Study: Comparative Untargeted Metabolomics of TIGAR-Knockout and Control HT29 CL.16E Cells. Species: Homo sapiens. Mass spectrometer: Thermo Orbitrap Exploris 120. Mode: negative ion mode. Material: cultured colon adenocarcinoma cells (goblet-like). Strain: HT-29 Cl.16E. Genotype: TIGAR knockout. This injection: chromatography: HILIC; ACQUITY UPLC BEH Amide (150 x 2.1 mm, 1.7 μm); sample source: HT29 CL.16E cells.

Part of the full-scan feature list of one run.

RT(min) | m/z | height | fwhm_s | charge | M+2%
0.12 | 160.9114 | 1.5e6 | 2 | - | -
0.18 | 76.9700 | 3.7e6 | 9 | - | -
0.20 | 160.9115 | 1.4e6 | 2 | - | -
0.24 | 154.9474 | 8.0e5 | 8 | - | -
0.25 | 119.0170 | 2.5e6 | 5 | - | -
0.28 | 160.9114 | 1.4e6 | 5 | - | -
0.33 | 119.0170 | 2.5e6 | 7 | - | -
0.35 | 95.9761 | 5.6e5 | 6 | - | -
0.38 | 165.0194 | 1.1e6 | 2 | - | -
0.42 | 160.9115 | 1.4e6 | 13 | - | -
0.43 | 182.9672 | 5.3e5 | 1 | - | -
0.48 | 76.9700 | 3.6e6 | 19 | - | -
0.48 | 165.0193 | 1.5e6 | 12 | - | -
0.49 | 154.9474 | 6.9e5 | 12 | - | -
0.50 | 112.9611 | 1.1e6 | 20 | - | -
0.51 | 119.0170 | 2.4e6 | 2 | - | -
0.53 | 95.9761 | 5.9e5 | 13 | - | -
0.55 | 547.2617 | 1.4e6 | 2 | 1 | 8
0.55 | 287.1429 | 7.0e5 | 2 | 2 | -
0.55 | 274.1251 | 6.8e5 | 2 | 2 | -
0.55 | 272.1194 | 5.7e5 | 2 | 2 | -
0.55 | 259.1115 | 5.6e5 | 2 | 2 | -
0.56 | 119.0170 | 2.4e6 | 4 | - | -
0.56 | 488.0041 | 1.1e6 | 2 | 1 | -
0.56 | 332.1740 | 7.4e5 | 5 | 1 | -
0.56 | 243.4985 | 7.4e5 | 2 | 2 | -
0.57 | 248.0800 | 5.3e6 | 2 | 1 | -
0.57 | 249.0779 | 5.8e5 | 2 | - | -
0.57 | 281.0595 | 5.4e5 | 3 | 2 | -
0.57 | 241.0722 | 1.0e6 | 2 | 2 | -
0.57 | 105.9893 | 4.7e5 | 1 | - | -
0.58 | 433.1402 | 5.3e6 | 2 | 1 | -
0.58 | 666.0598 | 4.9e6 | 2 | 1 | 9
0.58 | 187.0065 | 1.8e6 | 1 | - | -
0.58 | 433.2145 | 8.6e5 | 2 | - | -
0.58 | 226.9946 | 6.0e5 | 2 | - | -
0.59 | 98.9491 | 5.2e6 | 2 | - | -
0.59 | 421.2261 | 4.2e6 | 2 | 1 | -
0.59 | 105.9894 | 2.8e6 | 2 | - | -
0.59 | 317.1395 | 2.2e6 | 2 | - | -
0.59 | 349.2412 | 2.1e6 | 2 | 1 | -
0.59 | 305.1405 | 2.0e6 | 2 | - | -
0.59 | 100.9461 | 1.8e6 | 2 | - | -
0.59 | 534.2626 | 1.7e6 | 2 | - | -
0.59 | 557.2650 | 1.5e6 | 2 | - | -
0.59 | 112.9611 | 1.2e6 | 6 | - | -
0.59 | 462.2050 | 1.2e6 | 1 | - | -
0.59 | 184.9842 | 9.7e5 | 2 | - | -
0.59 | 87.0034 | 8.6e5 | 2 | - | -
0.59 | 549.2869 | 8.0e5 | 3 | - | -
0.59 | 523.1852 | 7.7e5 | 3 | - | -
0.59 | 139.9381 | 6.0e5 | 11 | - | -
0.59 | 573.2388 | 5.8e5 | 1 | - | -
0.59 | 375.2569 | 5.4e5 | 2 | - | -
0.59 | 395.2621 | 4.7e5 | 2 | - | -
0.59 | 494.1203 | 4.7e5 | 2 | - | -
0.59 | 190.8847 | 2.1e6 | 2 | - | -
0.59 | 535.2828 | 1.6e6 | 2 | 1 | -
0.59 | 553.2847 | 1.0e6 | 2 | - | -
0.59 | 347.2255 | 1.0e6 | 2 | - | -
0.59 | 463.2884 | 7.8e5 | 3 | - | -
0.59 | 231.9922 | 5.6e5 | 2 | - | -
0.59 | 939.5932 | 5.0e5 | 2 | - | -
0.59 | 759.4907 | 4.9e5 | 2 | - | -
0.60 | 531.3030 | 4.0e6 | 2 | 1 | -
0.60 | 266.1477 | 3.8e6 | 2 | - | -
0.60 | 661.4390 | 3.6e6 | 2 | 1 | -
0.60 | 397.2261 | 3.4e6 | 2 | 1 | -
0.60 | 381.2311 | 3.3e6 | 2 | 1 | -
0.60 | 172.9914 | 2.8e6 | 2 | - | -
0.60 | 739.4378 | 2.8e6 | 2 | 1 | -
0.60 | 559.3343 | 1.8e6 | 2 | - | -
0.60 | 96.9601 | 1.7e6 | 2 | - | -
0.60 | 425.2575 | 1.6e6 | 2 | 1 | -
0.60 | 367.2306 | 1.6e6 | 2 | - | -
0.60 | 237.1167 | 1.5e6 | 1 | - | -
0.60 | 459.2304 | 1.2e6 | 2 | - | -
0.60 | 381.2462 | 1.1e6 | 2 | - | -
0.60 | 234.9838 | 1.1e6 | 2 | - | -
0.60 | 96.9590 | 1.1e6 | 2 | - | -
0.60 | 478.1996 | 1.1e6 | 2 | - | -
0.60 | 279.1271 | 9.4e5 | 2 | - | -
0.60 | 279.1638 | 9.4e5 | 2 | - | -
0.60 | 457.2499 | 8.8e5 | 2 | - | -
0.60 | 573.2079 | 7.7e5 | 2 | - | -
0.60 | 217.9765 | 7.2e5 | 2 | - | -
0.60 | 209.0852 | 6.9e5 | 2 | - | -
0.60 | 294.0652 | 6.7e5 | 2 | - | -
0.60 | 813.4893 | 5.6e5 | 2 | - | -
0.60 | 118.3214 | 5.4e5 | 2 | - | -
0.60 | 581.3158 | 4.9e5 | 1 | - | -
0.60 | 947.5720 | 4.3e6 | 2 | 1 | 20
0.60 | 353.2149 | 3.2e6 | 2 | 1 | -
0.60 | 203.0866 | 3.0e6 | 2 | - | -
0.60 | 591.3396 | 2.4e6 | 2 | 1 | -
0.60 | 799.4742 | 2.3e6 | 2 | 1 | -
0.60 | 731.4595 | 2.0e6 | 2 | 1 | -
0.60 | 441.2524 | 1.6e6 | 2 | - | -
0.60 | 577.3238 | 1.4e6 | 2 | - | -
0.60 | 430.0597 | 1.3e6 | 1 | - | -
0.60 | 439.1887 | 1.2e6 | 2 | - | -
0.60 | 791.4957 | 9.7e5 | 1 | - | -
0.60 | 79.9565 | 8.8e5 | 2 | - | -
0.60 | 485.2807 | 8.5e5 | 2 | - | -
0.60 | 745.4384 | 7.6e5 | 1 | - | -
0.60 | 458.2583 | 7.2e5 | 1 | - | -
0.60 | 606.3585 | 7.0e5 | 1 | - | -
0.60 | 767.4689 | 6.7e5 | 2 | - | -
0.60 | 365.2362 | 6.1e5 | 2 | - | -
0.60 | 471.2666 | 5.8e5 | 1 | - | -
0.60 | 230.9968 | 5.7e5 | 3 | - | -
0.60 | 423.2781 | 5.6e5 | 2 | - | -
0.60 | 81.2964 | 5.6e5 | 1 | - | -
0.60 | 335.2262 | 5.5e5 | 2 | - | -
0.61 | 187.0070 | 4.7e6 | 2 | 1 | -
0.61 | 118.9926 | 2.9e6 | 2 | - | -
0.61 | 162.9824 | 1.4e6 | 2 | - | -
0.61 | 785.4586 | 1.3e6 | 1 | 1 | -
0.61 | 665.3918 | 1.1e6 | 1 | - | -
0.61 | 605.3551 | 1.1e6 | 2 | - | -
0.61 | 613.3211 | 7.7e5 | 2 | - | -
0.61 | 197.0204 | 7.2e5 | 2 | - | -
0.61 | 777.4808 | 6.3e5 | 2 | - | -
0.61 | 469.2837 | 6.1e5 | 3 | - | -
0.61 | 316.7392 | 5.6e5 | 2 | - | -
0.61 | 138.0197 | 5.5e5 | 2 | - | -
0.61 | 417.2101 | 5.0e6 | 2 | 1 | -
0.61 | 221.0059 | 4.9e6 | 3 | 2 | -
0.61 | 226.8303 | 4.2e6 | 4 | - | -
0.61 | 323.1687 | 3.4e6 | 2 | 1 | 21
0.61 | 283.1105 | 2.3e6 | 2 | - | -
0.61 | 637.3599 | 2.2e6 | 2 | 1 | -
0.61 | 385.0383 | 2.2e6 | 2 | - | -
0.61 | 651.3755 | 2.1e6 | 2 | 1 | -
0.61 | 481.2992 | 1.9e6 | 2 | 1 | -
0.61 | 182.0095 | 1.9e6 | 2 | - | -
0.61 | 249.1496 | 1.8e6 | 2 | - | -
0.61 | 475.2616 | 1.7e6 | 3 | 1 | -
0.61 | 337.1845 | 1.7e6 | 2 | - | -
0.61 | 277.1445 | 1.5e6 | 2 | - | -
0.61 | 623.3444 | 1.5e6 | 2 | 1 | -
0.61 | 365.1762 | 1.4e6 | 3 | - | -
0.61 | 365.1388 | 1.2e6 | 3 | - | -
0.61 | 665.3552 | 1.1e6 | 3 | 1 | -
0.61 | 497.2940 | 1.1e6 | 2 | - | -
0.61 | 403.1942 | 9.7e5 | 2 | - | -
0.61 | 79.9573 | 8.8e5 | 3 | - | -
0.61 | 281.1429 | 7.7e5 | 2 | - | -
0.61 | 197.0275 | 7.7e5 | 2 | - | -
0.61 | 659.3419 | 6.4e5 | 2 | - | -
0.61 | 673.3579 | 5.8e5 | 2 | - | -
0.61 | 203.0020 | 4.8e5 | 3 | - | -
0.61 | 627.3371 | 4.8e5 | 2 | - | -
0.61 | 461.0293 | 1.8e6 | 3 | 1 | -
0.61 | 269.1217 | 1.8e6 | 2 | - | -
0.62 | 380.7134 | 5.2e6 | 3 | - | -
0.62 | 119.9761 | 4.5e6 | 2 | - | -
0.62 | 188.9054 | 2.2e6 | 3 | - | -
0.62 | 309.1530 | 2.0e6 | 2 | - | -
0.62 | 355.1946 | 6.3e5 | 4 | - | -
0.62 | 112.9856 | 4.5e6 | 2 | - | -
0.62 | 283.1374 | 1.6e6 | 2 | - | -
0.62 | 275.1687 | 1.3e6 | 2 | - | -
0.62 | 295.1373 | 1.2e6 | 2 | - | -
0.62 | 303.2001 | 1.1e6 | 2 | - | -
0.62 | 351.1605 | 1.1e6 | 2 | - | -
0.62 | 255.1061 | 8.4e5 | 2 | - | -
0.62 | 337.7399 | 6.9e5 | 2 | - | -
0.62 | 305.2157 | 6.0e5 | 2 | - | -
0.62 | 465.0008 | 4.9e5 | 2 | - | -
0.62 | 337.1457 | 4.9e5 | 2 | - | -
0.62 | 253.0400 | 4.6e5 | 2 | - | -
0.63 | 242.0129 | 2.0e6 | 3 | - | -
0.63 | 653.3013 | 1.5e6 | 3 | 1 | -
0.63 | 236.0962 | 1.2e6 | 2 | - | -
0.63 | 511.1829 | 7.9e5 | 3 | 1 | -
0.63 | 385.0746 | 7.7e5 | 3 | - | -
0.63 | 341.1786 | 6.8e5 | 5 | - | -
0.63 | 84.9512 | 3.1e6 | 1 | - | -
0.63 | 255.0878 | 2.6e6 | 2 | 2 | -
0.63 | 249.0779 | 1.7e6 | 3 | 2 | -
0.63 | 181.0506 | 1.6e6 | 2 | - | -
0.63 | 369.0434 | 8.1e5 | 4 | - | -
0.63 | 228.0448 | 6.8e5 | 3 | - | -
0.63 | 262.0957 | 5.3e5 | 4 | - | -
0.64 | 241.0722 | 2.9e6 | 2 | 2 | -
0.64 | 96.9774 | 4.7e5 | 1 | - | -
0.64 | 80.9651 | 1.7e6 | 1 | - | -
0.64 | 397.0383 | 5.2e5 | 2 | - | -
0.64 | 226.0292 | 4.8e5 | 4 | - | -
0.65 | 865.5022 | 4.7e6 | 2 | 1 | 29
0.65 | 207.0121 | 2.9e6 | 3 | 1 | 8
0.65 | 483.1515 | 9.4e5 | 4 | - | -
0.65 | 519.1492 | 6.2e5 | 3 | 1 | -
0.65 | 95.9761 | 4.8e5 | 3 | - | -
0.65 | 223.0291 | 4.8e5 | 3 | - | -
0.65 | 225.0452 | 2.3e6 | 2 | - | -
0.65 | 390.2678 | 8.8e5 | 2 | 1 | -
0.65 | 273.1344 | 8.8e5 | 4 | - | -
0.65 | 240.0561 | 8.4e5 | 2 | - | -
